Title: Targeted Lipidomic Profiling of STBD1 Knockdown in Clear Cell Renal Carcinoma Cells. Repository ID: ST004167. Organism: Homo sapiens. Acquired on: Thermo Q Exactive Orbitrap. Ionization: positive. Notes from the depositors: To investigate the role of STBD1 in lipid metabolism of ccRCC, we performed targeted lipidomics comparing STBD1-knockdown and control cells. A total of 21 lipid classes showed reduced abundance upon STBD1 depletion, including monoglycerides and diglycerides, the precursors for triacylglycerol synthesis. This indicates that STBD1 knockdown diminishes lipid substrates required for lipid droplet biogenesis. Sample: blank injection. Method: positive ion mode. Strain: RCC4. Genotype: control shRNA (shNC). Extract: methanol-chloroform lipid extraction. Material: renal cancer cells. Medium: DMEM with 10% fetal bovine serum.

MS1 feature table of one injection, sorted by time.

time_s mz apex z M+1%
486 844.6144 1.6e6 1 68
486 520.5088 1.5e6 1 44
486 854.5720 9.7e5 1 43
486 339.2892 7.8e5 1 27
486 730.5376 5.7e5 1 41
486 538.5195 5.3e5 - -
486 702.5735 4.3e5 - -
488 756.5538 1.3e6 1 36
488 379.3540 8.5e5 - -
488 744.5531 7.9e5 1 54
488 859.5306 6.7e5 1 36
488 703.6386 5.8e5 - -
488 703.5239 4.7e5 - -
489 836.5433 3.1e6 1 78
489 782.5690 2.3e6 1 50
489 764.5581 9.6e5 1 58
489 770.5691 8.5e5 1 46
489 338.3413 5.6e5 1 23
489 740.5235 4.4e5 - -
491 832.5848 5.7e6 1 53
491 808.5809 1.5e6 - -
491 885.5454 6.2e5 1 49
492 738.6465 1.2e8 1 47
492 706.5377 4.0e7 1 44
492 627.5346 1.4e7 1 43
492 603.5345 6.9e6 1 40
492 737.6408 5.1e6 - -
492 904.5908 4.7e6 1 46
492 887.5643 4.4e6 1 59
492 863.5645 1.9e6 1 53
492 369.3514 1.8e6 1 24
492 880.5905 1.6e6 1 53
492 909.5460 9.2e5 1 59
492 341.3048 4.3e5 - -
494 760.6283 1.5e7 1 48
494 728.5198 3.7e6 1 52
494 776.6042 8.0e5 1 44
494 653.5499 7.3e5 1 45
495 828.6158 7.0e5 1 46
495 759.6218 6.8e5 - -
